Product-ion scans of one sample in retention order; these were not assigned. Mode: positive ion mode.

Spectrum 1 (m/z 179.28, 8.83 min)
- >20%: 91.14, 105.17, 133.23, 151.26, 179.28
- <20%: 55.07, 55.11, 67.12, 79.13, 81.15, 93.16, 95.18, 107.19, 109.17, 119.20, 123.20, 161.26

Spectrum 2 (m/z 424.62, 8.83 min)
- >20%: 269.38, 287.41, 301.44, 315.44, 329.46, 333.46, 347.49, 357.49, 361.52, 375.52, 389.55, 389.58, 393.54, 407.57, 407.61, 424.62
- <20%: 424.65

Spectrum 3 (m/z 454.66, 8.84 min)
- >20%: 299.42, 327.45, 341.48, 345.48, 359.50, 363.50, 373.50, 377.53, 387.53, 391.56, 401.59, 405.56, 405.59, 419.59, 419.62, 437.61, 437.65, 454.66
- <20%: 454.69

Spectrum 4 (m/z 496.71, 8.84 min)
- >20%: 173.54, 369.50, 383.53, 383.57, 387.53, 401.56, 401.59, 415.59, 419.59, 429.58, 429.62, 433.62, 443.65, 447.61, 447.64, 461.64, 461.67, 462.68, 479.67, 479.70, 480.67, 496.71, 496.75, 496.82
- <20%: 443.68, 461.71, 480.71

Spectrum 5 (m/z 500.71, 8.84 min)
- >20%: 181.27, 287.41, 315.44, 375.52, 389.55, 393.54, 403.54, 407.57, 421.57, 425.60, 435.60, 435.63, 449.63, 449.66, 453.59, 453.63, 454.63, 467.66, 467.69, 468.66

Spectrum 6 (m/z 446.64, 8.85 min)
- >20%: 259.35, 287.38, 291.41, 319.43, 337.46, 347.46, 351.49, 365.49, 369.52, 379.51, 379.55, 397.54, 397.58, 411.57, 429.60, 446.63, 446.66, 446.73, 446.77

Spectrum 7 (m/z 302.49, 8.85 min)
- >20%: 147.26, 171.29, 189.31, 207.34, 217.34, 235.37, 253.39
- <20%: 107.19, 109.17, 109.21, 137.20, 197.39, 249.40, 267.42, 285.45, 302.57

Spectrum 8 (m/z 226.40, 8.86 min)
- >20%: 208.38, 226.40
- <20%: 55.11, 69.14, 81.15, 83.17, 85.04, 95.18, 103.07, 110.21, 117.09, 118.10, 137.22, 137.27, 138.23, 144.14, 153.28, 162.13, 162.17, 166.29, 180.35, 181.30, 198.38

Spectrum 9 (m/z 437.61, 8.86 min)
- >20%: 299.42, 343.49, 345.48, 359.51, 361.52, 371.52, 375.55, 387.53, 389.55, 403.57, 405.56, 419.59, 421.57, 421.60, 421.64, 437.61

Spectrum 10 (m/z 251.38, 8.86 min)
- >20%: 107.16, 111.15, 131.22, 135.18, 145.24, 149.24, 163.27, 173.27, 177.27, 191.30, 209.32, 219.32, 251.38
- <20%: 55.07, 59.11, 81.15, 95.14, 147.23

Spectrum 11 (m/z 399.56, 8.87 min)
- >20%: 229.35, 231.33, 245.36, 259.39, 273.38, 287.41, 291.41, 305.44, 319.43, 323.47, 333.46, 337.50, 351.49, 365.52, 383.51, 383.55

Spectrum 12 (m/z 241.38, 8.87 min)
- >20%: 81.15, 83.13, 93.16, 99.14, 109.17, 111.15, 111.19, 121.22, 123.20, 135.25, 153.28, 163.27, 181.30, 191.30, 209.32, 227.35
- <20%: 55.07, 132.11, 160.13

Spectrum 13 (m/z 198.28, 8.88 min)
- >20%: 198.28
- <20%: 56.11, 58.12, 68.09, 74.08, 83.14, 87.11, 91.12, 108.16, 114.15, 116.08, 116.14, 125.21, 150.23, 156.19, 156.21, 157.15, 170.22

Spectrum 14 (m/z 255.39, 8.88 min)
- >20%: 198.28, 199.28, 255.40
- <20%: 83.14, 91.12, 108.16, 125.21, 200.27

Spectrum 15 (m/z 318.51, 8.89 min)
- >20%: 177.27, 191.30, 209.32, 219.32, 251.38
- <20%: 145.25, 149.24, 163.27, 173.27, 195.29, 205.33, 223.35, 237.35, 252.38, 269.40, 283.43

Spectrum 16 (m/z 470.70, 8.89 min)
- >20%: 107.16, 155.22, 171.25, 173.27, 197.29, 211.32, 221.32, 241.30, 247.33, 265.36, 365.54, 377.53, 401.55, 405.56, 419.58, 423.58, 437.61
- <20%: 437.65

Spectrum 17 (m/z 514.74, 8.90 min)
- >20%: 371.52, 389.51, 389.55, 407.54, 417.57, 421.57, 421.60, 431.60, 435.56, 435.60, 449.59, 449.63, 449.66, 450.63, 463.66, 463.69, 467.62, 467.65, 468.62, 468.66, 481.65, 481.68, 481.72, 482.65, 482.69, 485.66

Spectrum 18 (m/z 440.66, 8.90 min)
- >20%: 313.45, 327.48, 331.48, 345.48, 345.51, 359.54, 363.50, 373.53, 377.53, 387.56, 391.53, 391.56, 405.56, 405.59, 423.58, 423.62, 440.67

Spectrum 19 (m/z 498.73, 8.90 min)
- >20%: 343.49, 371.52, 385.55, 389.55, 403.57, 413.57, 417.57, 417.60, 421.57, 421.60, 431.60, 431.63, 445.63, 445.66, 449.59, 449.63, 449.66, 463.62, 463.66, 463.69, 464.66, 481.68, 481.72, 482.69, 498.73
- <20%: 464.70, 482.65

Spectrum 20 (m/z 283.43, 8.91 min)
- >20%: 95.14, 149.24, 167.24, 173.27, 177.27, 191.30, 205.33, 209.32, 219.32, 223.35, 251.38
- <20%: 115.15, 131.22, 135.18, 135.21, 163.27, 201.29, 233.35

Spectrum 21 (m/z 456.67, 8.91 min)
- >20%: 329.46, 343.49, 347.49, 361.52, 365.52, 375.52, 379.55, 389.55, 393.58, 403.58, 407.54, 407.57, 421.60, 421.64, 439.60, 439.63, 456.68, 456.76
- <20%: 439.67

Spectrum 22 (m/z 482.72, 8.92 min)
- >20%: 89.13, 93.16, 133.23, 275.47, 373.53, 387.56, 405.56, 405.59, 415.55, 415.59, 429.62, 429.65, 433.58, 433.62, 447.61, 447.64, 447.68, 465.64, 465.67, 466.67, 482.72, 482.79

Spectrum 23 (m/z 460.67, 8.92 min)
- >20%: 245.36, 273.38, 287.41, 291.41, 305.44, 333.46, 351.49, 361.49, 365.52, 379.51, 393.54, 393.58, 407.57, 411.54, 411.57, 425.60, 460.66, 460.69, 460.73

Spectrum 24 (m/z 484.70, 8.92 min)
- >20%: 329.46, 357.49, 371.52, 375.52, 389.55, 399.58, 403.54, 403.57, 407.57, 417.57, 417.60, 421.60, 431.63, 435.60, 435.63, 449.63, 449.66, 467.65, 467.69, 468.66, 484.70
- <20%: 450.67, 484.73

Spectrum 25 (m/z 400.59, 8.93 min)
- >20%: 231.33, 245.36, 273.38, 277.42, 287.41, 291.41, 305.44, 319.43, 319.47, 323.47, 333.46, 337.50, 351.49, 365.52, 365.56, 383.55

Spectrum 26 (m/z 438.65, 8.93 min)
- >20%: 283.41, 297.44, 301.44, 315.47, 329.46, 343.49, 347.49, 361.52, 371.52, 375.55, 389.55, 403.58, 403.61, 407.57, 421.60, 438.65
- <20%: 438.68

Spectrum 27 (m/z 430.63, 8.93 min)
- >20%: 173.54, 217.30, 235.33, 273.38, 277.38, 305.40, 305.44, 323.43, 333.46, 337.50, 365.49, 365.52, 383.51, 383.55, 397.54, 397.58

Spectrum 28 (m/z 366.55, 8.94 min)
- >20%: 173.54, 215.32, 229.35, 243.38, 257.37, 271.40, 275.40, 289.43, 303.46, 307.46, 317.45, 331.48, 335.48, 349.51, 349.55, 366.56

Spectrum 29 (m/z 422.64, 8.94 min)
- >20%: 327.45, 327.48, 331.48, 345.48, 345.51, 355.51, 359.50, 359.54, 373.50, 373.53, 387.53, 387.56, 405.56, 405.59, 422.60, 422.64
- <20%: 115.15

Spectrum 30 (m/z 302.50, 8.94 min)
- >20%: 207.34, 217.34, 235.37, 253.39
- <20%: 115.15, 121.22, 123.20, 135.25, 147.26, 157.26, 171.29, 175.29, 189.31, 193.31, 199.31, 254.40, 261.37

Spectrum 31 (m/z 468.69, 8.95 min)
- >20%: 313.45, 341.48, 355.51, 359.50, 373.53, 377.53, 391.56, 401.56, 401.59, 405.59, 415.59, 419.55, 419.59, 433.62, 433.65, 451.61, 451.64, 451.68, 468.69

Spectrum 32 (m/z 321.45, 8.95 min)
- >20%: 217.26, 289.39, 321.45
- <20%: 218.27, 261.41, 290.40, 303.46, 321.49

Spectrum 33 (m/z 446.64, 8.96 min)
- >20%: 146.23, 259.35, 273.38, 277.38, 291.41, 319.43, 337.46, 347.49, 351.49, 365.49, 379.51, 379.55, 397.54, 411.57, 429.61, 446.63, 446.66, 446.73

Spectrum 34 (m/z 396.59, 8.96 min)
- >20%: 243.34, 285.43, 289.39, 303.42, 303.46, 321.45, 321.49, 331.45, 331.48, 345.51, 349.47, 349.51, 363.50, 363.54, 381.53, 381.57

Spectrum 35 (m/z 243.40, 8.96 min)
- >20%: 95.14, 99.14, 107.19, 147.26, 165.29, 193.31, 211.34
- <20%: 71.12, 91.14, 97.16, 105.17, 109.17, 133.23, 151.26, 175.29, 225.37

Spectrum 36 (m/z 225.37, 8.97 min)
- >20%: 95.14, 193.31
- <20%: 81.15, 85.04, 91.14, 93.16, 97.16, 105.17, 109.17, 118.10, 119.20, 133.23, 135.21, 144.14, 147.26, 151.26, 165.29, 175.29, 225.37

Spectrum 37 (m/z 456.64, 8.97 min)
- >20%: 180.21, 265.37, 329.46, 343.49, 347.49, 361.49, 361.52, 374.49, 375.52, 379.55, 389.54, 407.54, 407.57, 421.57, 421.60, 439.60, 439.63
- <20%: 456.76

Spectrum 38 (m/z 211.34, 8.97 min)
- >20%: 95.14, 97.16, 133.23, 151.26, 179.28, 193.31, 211.34
- <20%: 69.10, 71.12, 81.11, 81.15, 91.14, 93.16, 105.17, 109.17, 135.21, 137.23, 147.26

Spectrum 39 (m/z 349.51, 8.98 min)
- >20%: 187.30, 215.32, 229.35, 243.38, 257.37, 271.40, 271.44, 289.39, 289.43, 299.42, 303.46, 317.45, 331.48, 331.52, 349.51, 349.55

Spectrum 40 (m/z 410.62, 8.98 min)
- >20%: 273.38, 301.41, 301.44, 315.44, 315.47, 333.46, 333.50, 343.49, 347.49, 361.49, 361.52, 375.52, 375.55, 393.54, 393.58, 410.59, 410.65

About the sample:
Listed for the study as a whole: Synechococcus, environmental samples
Mass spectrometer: Orbitrap ID-X
This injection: method: Orbitrap ID-X, positive mode, MS2; extract: PPL solid-phase extraction
Study: DOM Interlab-LCMS 2021 - lab13
